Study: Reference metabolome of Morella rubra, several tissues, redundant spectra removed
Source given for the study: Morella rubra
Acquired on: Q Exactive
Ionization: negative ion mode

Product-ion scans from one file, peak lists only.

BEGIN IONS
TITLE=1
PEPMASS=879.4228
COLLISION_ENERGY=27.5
211.133 999
209.118 976
61.987 500
397.134 358
71.012 198
227.128 174
89.023 154
101.023 121
125.023 114
75.007 104
183.138 98
379.125 87
212.136 86
591.266 82
415.145 78
88.987 71
113.023 71
169.013 65
85.028 64
163.112 58
609.275 53
71.049 51
175.024 47
119.034 44
210.121 44
398.140 43
83.049 42
235.081 40
607.260 40
87.007 38
143.034 37
179.055 37
72.992 35
171.102 35
253.093 33
165.128 32
END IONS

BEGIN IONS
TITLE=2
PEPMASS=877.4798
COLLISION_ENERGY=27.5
877.480 999
255.233 476
197.118 323
71.013 141
89.023 103
101.023 99
175.024 58
179.107 51
69.033 45
87.008 39
256.237 39
85.028 37
113.024 37
397.134 36
115.002 33
161.096 31
151.112 28
759.451 25
125.023 24
75.007 23
97.028 23
241.108 23
83.012 22
119.034 22
198.121 21
73.028 19
171.101 19
72.992 18
125.096 16
116.928 15
209.117 14
223.097 13
95.013 12
121.028 11
81.033 10
99.007 10
END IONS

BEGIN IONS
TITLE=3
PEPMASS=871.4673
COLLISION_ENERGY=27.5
871.469 999
169.122 698
277.217 201
71.012 161
89.023 130
151.112 111
213.113 109
101.023 104
397.133 50
113.023 44
221.066 41
85.028 39
611.254 35
97.064 33
125.023 33
170.126 29
116.927 24
97.028 22
593.245 22
61.987 21
87.007 18
119.034 18
161.045 18
179.055 18
211.133 18
69.033 16
73.028 14
END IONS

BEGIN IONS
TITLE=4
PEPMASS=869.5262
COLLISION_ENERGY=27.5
341.233 999
309.207 809
197.118 516
253.093 311
291.196 177
171.102 168
96.959 166
225.149 130
211.133 116
111.080 103
342.237 88
193.123 87
71.012 79
101.023 71
97.065 67
310.211 61
243.160 56
633.436 51
116.927 50
169.123 50
89.023 49
61.987 45
84.020 43
235.082 42
577.323 40
263.200 38
545.294 33
146.045 32
199.133 27
113.023 26
69.033 25
85.028 22
83.049 21
161.044 21
198.121 21
209.118 21
END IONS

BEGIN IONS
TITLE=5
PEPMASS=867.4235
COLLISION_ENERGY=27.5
209.118 999
397.135 223
227.128 175
89.023 90
71.013 85
306.077 71
210.121 70
101.023 61
415.147 55
125.023 50
83.049 47
129.018 47
113.023 37
379.125 37
163.112 36
128.034 32
96.959 30
143.045 29
235.082 28
85.028 26
179.056 26
119.034 25
398.139 23
307.079 21
87.007 20
END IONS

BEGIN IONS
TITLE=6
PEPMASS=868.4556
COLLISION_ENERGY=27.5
61.987 999
END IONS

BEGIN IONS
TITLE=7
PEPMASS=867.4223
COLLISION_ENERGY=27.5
209.118 999
397.135 222
96.959 216
227.128 174
407.117 149
71.012 82
89.023 82
101.023 67
210.121 61
415.147 50
83.049 49
309.149 45
125.023 41
163.112 41
379.125 36
113.023 33
87.007 28
408.119 27
294.125 26
165.127 24
607.259 23
85.028 22
119.034 22
235.082 22
179.055 20
END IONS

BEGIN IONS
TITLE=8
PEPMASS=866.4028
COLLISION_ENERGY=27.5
61.987 999
END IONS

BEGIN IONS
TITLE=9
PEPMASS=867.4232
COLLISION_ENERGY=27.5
835.396 999
183.138 675
209.118 601
836.400 268
71.013 211
89.023 199
101.023 151
867.423 120
61.987 102
227.128 102
165.128 97
113.023 76
397.135 70
83.049 61
85.028 54
125.023 50
119.034 42
87.007 40
210.121 38
163.112 35
73.028 33
221.065 32
184.142 25
83.013 23
97.028 23
179.055 23
235.082 23
81.033 21
143.034 21
415.145 20
END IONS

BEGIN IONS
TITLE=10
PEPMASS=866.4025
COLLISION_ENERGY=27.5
61.987 999
END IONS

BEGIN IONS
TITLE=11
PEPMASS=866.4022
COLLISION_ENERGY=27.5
61.987 999
END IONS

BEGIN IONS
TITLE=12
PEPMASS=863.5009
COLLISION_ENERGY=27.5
863.501 999
255.233 542
183.138 373
71.013 158
89.023 126
101.023 113
397.135 92
113.023 54
165.128 46
256.236 39
85.028 38
125.024 35
227.128 31
73.028 28
87.008 26
119.034 25
97.028 22
209.118 22
83.013 21
184.141 19
221.066 19
379.125 18
415.145 17
72.992 15
143.034 15
161.045 15
179.055 15
235.082 14
END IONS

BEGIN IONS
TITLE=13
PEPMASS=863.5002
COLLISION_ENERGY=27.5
863.500 999
183.138 516
255.233 466
71.013 225
397.135 205
227.128 194
89.023 176
209.118 169
101.023 157
113.023 82
415.144 64
165.127 62
125.023 56
87.008 49
61.987 48
256.235 46
116.927 44
85.028 43
73.028 42
199.133 42
97.028 41
235.081 40
179.056 39
379.126 39
161.045 36
625.269 34
119.034 33
607.259 33
184.141 25
221.066 25
80.964 24
83.012 24
207.101 23
398.138 22
72.992 20
143.034 20
END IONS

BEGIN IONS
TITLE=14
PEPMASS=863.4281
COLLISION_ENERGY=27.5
211.133 999
397.135 203
61.987 151
71.013 105
89.023 88
609.275 84
101.023 68
212.137 68
183.139 67
591.267 67
88.987 61
113.023 45
379.124 44
415.145 42
125.023 41
87.008 25
75.007 24
85.028 24
193.122 24
179.055 23
785.392 23
235.082 22
119.034 21
END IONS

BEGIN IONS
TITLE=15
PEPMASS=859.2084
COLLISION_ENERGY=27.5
125.023 999
177.018 375
521.145 294
223.097 157
305.067 148
161.024 139
137.023 110
401.124 106
169.013 101
707.197 88
179.070 80
287.056 77
175.039 73
539.155 73
151.039 69
423.072 64
689.188 62
165.018 58
167.034 57
269.045 55
219.065 46
231.065 46
217.050 45
399.110 43
522.148 40
139.038 39
149.024 39
243.030 38
503.135 37
109.028 36
261.075 36
341.104 36
126.027 31
229.014 31
465.079 31
201.055 30
END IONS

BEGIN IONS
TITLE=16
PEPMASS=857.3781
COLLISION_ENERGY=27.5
857.378 999
249.111 668
267.121 465
223.131 374
183.138 182
61.987 158
237.111 153
71.012 128
209.117 112
211.133 96
203.105 83
125.023 79
235.097 71
89.023 68
297.114 68
181.123 65
265.105 51
219.100 48
397.133 46
101.023 44
263.126 44
116.927 41
165.127 41
169.013 40
113.023 39
227.129 37
231.099 37
221.115 36
250.114 36
268.124 35
233.079 32
97.028 26
171.102 23
185.117 22
217.084 22
85.028 20
END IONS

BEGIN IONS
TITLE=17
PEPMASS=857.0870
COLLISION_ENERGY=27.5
399.002 999
193.013 587
125.023 235
175.003 143
178.998 118
151.003 110
400.005 84
301.035 79
153.018 73
191.034 65
215.035 61
257.046 51
165.018 46
167.034 42
319.046 40
137.023 37
139.039 28
194.017 28
83.012 22
246.992 22
107.013 20
147.008 20
END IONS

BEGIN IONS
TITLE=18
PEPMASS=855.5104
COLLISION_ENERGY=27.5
309.207 999
327.217 977
197.118 577
253.092 399
171.102 285
291.197 217
299.019 185
211.133 176
96.959 159
271.025 120
85.028 108
235.082 100
675.135 96
111.080 95
328.220 93
310.211 90
71.012 78
101.023 69
229.144 69
563.306 66
545.299 65
89.023 54
169.123 51
61.987 48
619.422 46
300.026 44
183.138 43
199.133 40
113.024 37
161.045 36
198.121 35
270.017 35
251.165 34
676.141 32
69.033 31
241.014 29
END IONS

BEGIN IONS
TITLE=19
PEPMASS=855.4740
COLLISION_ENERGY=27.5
197.118 999
277.217 535
397.135 377
71.013 172
101.023 136
89.023 126
415.146 87
379.125 74
113.023 69
125.023 66
235.082 54
169.123 53
87.008 49
278.221 49
198.121 47
85.028 39
119.034 38
179.056 36
97.028 35
398.140 32
161.044 29
577.251 27
73.028 26
143.034 24
595.259 22
305.088 21
72.992 20
END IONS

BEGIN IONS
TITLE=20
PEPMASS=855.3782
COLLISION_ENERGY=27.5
211.133 999
209.118 961
397.135 605
855.380 380
227.128 282
316.022 211
61.987 204
71.012 188
101.023 172
125.023 168
609.278 138
591.265 131
379.125 122
89.023 121
415.146 117
171.102 108
693.145 95
271.025 94
169.013 92
398.138 77
113.023 76
212.137 68
235.082 68
607.258 65
287.019 60
210.121 59
179.055 58
119.034 56
116.927 51
183.139 47
87.008 46
589.251 46
801.394 43
305.089 39
79.956 36
85.028 36
END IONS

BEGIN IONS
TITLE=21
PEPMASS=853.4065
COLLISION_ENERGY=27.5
821.381 999
71.013 652
169.123 599
209.118 530
211.133 435
853.400 269
171.102 247
397.135 229
101.023 193
89.023 192
822.382 190
61.987 164
125.023 142
201.113 134
151.112 133
213.113 99
113.023 97
225.113 84
87.008 79
183.138 78
207.103 74
169.014 71
415.145 62
227.129 58
85.028 56
817.385 56
83.049 51
210.121 51
119.034 50
221.066 50
80.964 48
799.378 48
199.097 47
83.013 46
97.028 45
163.112 42
END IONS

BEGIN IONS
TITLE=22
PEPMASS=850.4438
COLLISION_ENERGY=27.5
61.987 999
END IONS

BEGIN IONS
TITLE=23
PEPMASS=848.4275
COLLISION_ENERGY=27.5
61.987 999
END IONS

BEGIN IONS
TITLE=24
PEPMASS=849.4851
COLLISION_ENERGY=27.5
849.485 999
255.233 400
169.123 334
59.013 139
71.013 125
151.112 111
89.023 79
101.023 79
213.113 59
256.236 44
113.023 43
97.065 39
397.133 39
255.066 35
85.028 34
283.097 34
297.113 33
83.012 25
119.034 23
125.023 23
87.007 21
170.126 21
73.028 19
97.028 17
72.992 15
221.066 14
161.045 11
211.133 11
593.237 11
61.987 10
95.013 10
235.081 10
295.098 10
415.144 10
551.170 10
139.039 9
END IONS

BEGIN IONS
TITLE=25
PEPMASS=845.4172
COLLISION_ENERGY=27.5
785.396 999
88.987 299
405.264 243
59.013 231
71.013 224
786.398 198
89.023 187
387.254 121
101.023 119
397.136 118
125.023 98
113.023 94
171.102 67
369.244 66
325.254 56
87.008 54
179.055 52
85.028 49
293.212 49
60.992 47
72.992 47
343.264 46
211.133 41
359.259 41
61.987 36
169.013 35
221.066 34
73.028 31
97.028 31
119.034 30
209.118 29
239.165 26
135.080 20
388.258 20
END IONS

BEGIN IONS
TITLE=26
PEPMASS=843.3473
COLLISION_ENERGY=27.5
96.959 999
407.117 820
309.149 218
294.126 112
408.120 84
327.160 43
310.152 24
240.078 20
END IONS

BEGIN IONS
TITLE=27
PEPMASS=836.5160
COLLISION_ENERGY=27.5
61.987 999
END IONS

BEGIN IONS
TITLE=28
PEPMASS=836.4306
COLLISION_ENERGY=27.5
61.987 999
209.118 20
END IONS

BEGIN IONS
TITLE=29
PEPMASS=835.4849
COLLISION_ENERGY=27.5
197.118 999
309.207 946
307.191 868
209.118 397
291.196 294
253.093 279
289.180 273
263.201 259
71.013 202
111.080 190
227.129 181
59.012 172
61.987 162
211.133 161
445.207 150
543.281 149
101.023 140
181.122 132
245.191 122
165.128 115
169.122 113
97.065 105
835.480 103
89.023 99
151.112 93
249.149 91
310.211 87
235.082 82
199.097 79
308.194 77
191.107 71
397.136 62
113.023 61
199.133 61
183.138 59
255.232 57
END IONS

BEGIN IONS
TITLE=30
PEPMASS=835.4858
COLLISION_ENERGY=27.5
309.207 999
197.118 869
307.191 841
289.181 785
61.987 470
253.093 378
291.197 296
209.118 227
111.080 174
245.191 163
211.133 158
263.201 140
71.012 137
101.023 119
59.012 112
310.210 107
89.023 85
290.184 81
308.195 77
163.112 74
169.122 69
191.143 66
227.128 66
113.023 63
125.096 63
185.118 63
97.065 62
235.082 61
543.280 60
237.112 52
181.123 50
297.113 48
167.070 47
165.127 46
198.121 44
199.133 40
END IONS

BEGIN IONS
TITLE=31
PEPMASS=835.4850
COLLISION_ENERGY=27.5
309.207 999
197.118 994
289.181 940
307.191 879
253.093 363
291.197 309
209.118 228
61.987 203
245.191 197
111.080 179
211.133 175
59.012 156
71.013 122
191.143 113
169.122 106
101.023 101
237.113 93
163.112 92
263.201 86
290.184 86
185.118 85
308.195 82
249.149 75
310.210 74
89.023 70
235.081 68
125.096 67
113.023 55
198.121 54
227.128 52
97.065 51
199.133 51
207.102 42
271.169 42
69.033 38
83.049 37
END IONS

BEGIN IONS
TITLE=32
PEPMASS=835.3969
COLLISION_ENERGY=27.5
209.118 999
397.135 180
227.128 161
59.012 107
71.012 88
89.023 74
101.023 64
83.049 55
210.121 55
415.145 51
163.112 48
113.023 38
125.023 28
165.127 25
235.082 23
85.028 22
379.124 22
87.007 21
179.055 20
END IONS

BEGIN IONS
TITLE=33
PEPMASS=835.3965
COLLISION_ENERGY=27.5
61.987 999
71.013 735
211.133 584
209.118 334
397.135 279
225.113 224
227.128 184
59.012 174
207.102 172
101.023 136
835.395 136
89.023 130
201.112 108
171.102 105
817.384 94
199.133 89
113.023 77
80.964 76
415.146 71
163.112 68
125.023 67
109.065 59
183.138 59
179.055 52
97.028 51
73.028 49
87.008 49
85.028 43
119.034 42
181.123 41
799.374 40
83.049 37
79.956 36
623.255 35
212.137 33
235.082 33
END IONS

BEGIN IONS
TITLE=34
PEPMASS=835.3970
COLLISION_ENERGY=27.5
209.118 999
397.135 202
227.128 157
59.013 93
71.013 84
89.023 73
210.121 64
415.145 61
83.049 54
101.023 53
163.112 48
113.023 38
125.023 30
235.082 26
165.128 25
379.124 24
179.055 23
87.008 22
END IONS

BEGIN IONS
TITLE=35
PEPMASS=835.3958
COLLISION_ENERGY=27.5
61.987 999
71.012 836
211.133 527
209.118 385
227.128 296
397.135 282
835.400 246
59.012 222
207.102 201
225.113 173
89.023 150
80.964 144
101.023 135
171.102 112
817.385 105
199.133 100
125.023 94
201.112 88
415.145 84
113.023 68
109.065 61
87.008 60
79.956 58
163.112 58
183.138 56
97.028 54
94.979 50
235.082 50
85.028 48
799.373 48
119.034 44
73.028 42
161.044 42
179.055 41
181.123 41
225.007 36
END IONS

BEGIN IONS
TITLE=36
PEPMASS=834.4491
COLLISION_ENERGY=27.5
61.987 999
END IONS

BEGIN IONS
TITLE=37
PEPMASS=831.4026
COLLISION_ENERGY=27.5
209.118 999
223.133 619
397.135 375
59.013 184
71.013 182
227.128 137
89.023 134
101.023 118
415.146 96
125.023 80
195.139 78
113.023 76
175.024 71
87.008 62
205.122 59
210.121 55
83.049 54
211.134 48
61.987 47
235.083 47
115.003 43
169.014 43
179.055 43
621.269 41
379.125 40
163.112 38
85.028 37
96.959 37
224.137 31
398.137 31
69.033 27
119.034 26
603.270 24
83.013 22
97.028 22
143.034 22
END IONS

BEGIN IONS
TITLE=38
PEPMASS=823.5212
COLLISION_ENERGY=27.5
277.217 999
327.217 924
171.102 334
253.092 313
309.207 165
235.082 155
85.028 108
328.221 93
211.133 92
278.220 90
71.012 86
59.012 71
101.023 68
291.197 57
229.144 56
89.023 48
563.307 48
113.023 47
545.297 37
161.044 36
137.096 33
97.028 32
69.033 28
183.138 24
119.034 23
587.431 21
87.008 20
201.112 20
END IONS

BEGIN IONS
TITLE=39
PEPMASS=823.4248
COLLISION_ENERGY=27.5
61.987 999
209.118 659
309.207 405
823.418 405
116.927 336
169.013 312
125.023 260
80.964 175
197.117 171
253.092 136
545.295 135
227.128 132
71.012 127
211.133 113
63.991 111
291.195 105
210.120 101
79.956 95
94.979 94
235.082 76
225.111 74
177.018 66
310.210 66
87.007 62
225.007 60
101.023 59
59.012 56
304.213 56
179.006 51
80.056 50
89.023 47
139.039 47
167.033 47
199.911 46
END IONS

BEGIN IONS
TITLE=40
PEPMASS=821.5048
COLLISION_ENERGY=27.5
293.212 999
309.207 594
197.118 402
61.987 387
253.093 282
291.197 137
211.133 84
279.233 75
111.080 73
294.215 71
223.134 68
275.202 68
59.012 67
195.138 64
310.211 61
71.013 60
280.236 54
101.023 51
89.023 47
169.123 37
263.200 35
161.045 32
113.023 29
729.453 29
235.082 27
585.414 27
199.133 24
80.964 23
78.958 22
209.118 22
96.959 21
198.121 21
747.464 21
END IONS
